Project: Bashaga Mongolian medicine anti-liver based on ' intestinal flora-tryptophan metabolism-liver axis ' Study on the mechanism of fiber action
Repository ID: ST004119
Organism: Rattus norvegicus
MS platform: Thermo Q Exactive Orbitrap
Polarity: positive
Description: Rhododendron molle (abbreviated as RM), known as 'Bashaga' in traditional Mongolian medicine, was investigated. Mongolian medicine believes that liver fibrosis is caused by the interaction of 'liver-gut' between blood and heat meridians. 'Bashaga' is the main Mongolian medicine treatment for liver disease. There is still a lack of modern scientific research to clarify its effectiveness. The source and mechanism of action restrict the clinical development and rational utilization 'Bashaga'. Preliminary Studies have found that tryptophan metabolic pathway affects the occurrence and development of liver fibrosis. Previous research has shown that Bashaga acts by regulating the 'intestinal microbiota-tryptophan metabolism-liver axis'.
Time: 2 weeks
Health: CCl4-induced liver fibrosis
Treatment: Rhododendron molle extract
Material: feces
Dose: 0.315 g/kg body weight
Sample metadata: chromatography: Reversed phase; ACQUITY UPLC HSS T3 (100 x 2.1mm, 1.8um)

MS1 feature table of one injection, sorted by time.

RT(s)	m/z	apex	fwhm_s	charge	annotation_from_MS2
255	371.2578	1.7e7	11	1	C24H35O3+
255	353.2472	7.1e6	11	1	C24H33O2+
255	200.2278	5.8e6	9	-
255	363.3004	3.8e6	17	1	C22H39N2O2+
255	201.2347	2.9e6	9	-
257	407.2793	3.2e6	15	1
257	401.3372	3.2e6	11	1
257	427.2666	3.0e6	9	-
260	293.2109	5.6e6	8	1
260	311.2214	4.6e6	8	1	C18H31O4+
260	363.2527	4.2e6	11	1
262	307.2015	4.2e7	11	1
262	329.1834	4.9e6	9	1
262	182.1177	2.7e6	9	-
264	381.3109	4.1e7	11	1
264	385.3423	1.7e7	11	1	C22H45N2O3+
266	279.2318	4.2e6	9	1
266	297.2423	4.1e6	11	1
277	373.2734	3.1e8	11	1
277	355.2628	2.2e8	11	1	C24H35O2+
277	391.2839	2.7e7	11	1
277	337.2523	1.7e7	11	1
277	817.5810	6.5e6	9	1
277	359.1849	5.3e6	11	1
277	343.2630	4.8e6	11	1	C23H35O2+
277	285.6641	4.3e6	13	2
277	383.3265	4.1e6	11	1	C22H43N2O3+
277	365.3162	4.1e6	11	1
277	431.2766	3.8e6	9	-
277	159.1168	3.6e6	11	1	C12H15+
277	471.3104	3.3e6	17	1
277	313.2158	3.3e6	11	1
277	249.1848	3.3e6	9	1	C16H25O2+
277	377.1957	3.0e6	9	-
277	243.1014	2.6e6	9	-
279	274.2738	1.1e7	9	1
279	431.3154	4.5e6	13	1	C27H43O4+
279	260.2582	4.0e6	11	-
279	413.3048	2.9e6	19	-	C27H41O3+
279	489.3208	2.9e6	22	1
